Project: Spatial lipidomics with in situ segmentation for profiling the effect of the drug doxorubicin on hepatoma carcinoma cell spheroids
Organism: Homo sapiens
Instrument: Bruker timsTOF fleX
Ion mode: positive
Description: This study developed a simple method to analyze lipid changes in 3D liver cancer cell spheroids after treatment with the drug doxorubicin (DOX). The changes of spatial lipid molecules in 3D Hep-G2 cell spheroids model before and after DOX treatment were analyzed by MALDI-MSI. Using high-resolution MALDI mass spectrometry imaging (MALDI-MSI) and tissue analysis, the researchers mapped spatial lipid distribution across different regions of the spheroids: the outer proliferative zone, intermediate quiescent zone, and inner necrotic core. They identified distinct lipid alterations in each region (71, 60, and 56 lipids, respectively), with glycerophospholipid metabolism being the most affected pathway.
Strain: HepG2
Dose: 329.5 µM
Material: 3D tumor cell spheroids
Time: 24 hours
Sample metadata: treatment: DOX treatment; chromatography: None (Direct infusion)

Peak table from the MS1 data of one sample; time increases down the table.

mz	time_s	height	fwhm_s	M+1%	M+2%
587.920	42	8.2e3	1	-	-
375.982	42	5.8e3	1	-	-
497.981	42	5.7e3	1	-	-
365.012	43	1.3e4	0	-	-
347.002	43	7.9e3	0	27	-
210.988	43	5.3e3	0	-	-
406.937	43	5.0e3	0	21	-
383.948	43	4.6e3	1	-	-
570.918	43	2.0e4	2	26	-
357.972	43	1.4e4	0	25	67
587.920	43	1.2e4	2	31	9
375.983	43	8.4e3	0	25	10
497.981	43	7.8e3	1	37	11
723.934	43	6.7e3	1	31	11
247.084	43	6.6e3	1	14	-
719.939	43	5.8e3	1	45	29
777.852	43	5.5e3	2	61	21
569.910	43	5.4e3	2	-	-
379.977	43	4.9e3	2	-	-
722.927	43	4.4e3	1	-	-
274.270	43	7.0e3	0	18	-
357.972	43	1.1e4	1	-	-
375.983	43	6.5e3	1	-	-
365.013	43	1.3e4	0	16	-
347.002	43	7.8e3	0	-	-
433.233	44	9.3e3	0	34	13
587.920	44	4.5e3	1	25	11
381.812	45	2.6e4	1	-	-
364.810	45	7.9e3	1	9	-
250.915	45	5.9e3	1	-	-
495.707	45	2.1e4	1	-	-
360.700	45	1.0e4	1	-	-
246.806	45	8.7e3	1	-	-
610.609	45	8.0e3	1	9	-
494.715	45	6.9e3	1	-	-
386.811	45	4.5e3	1	-	-
274.039	45	5.8e3	1	-	-
570.918	45	6.5e3	1	29	12
357.973	45	6.0e3	1	23	88
433.232	45	5.4e3	0	35	-
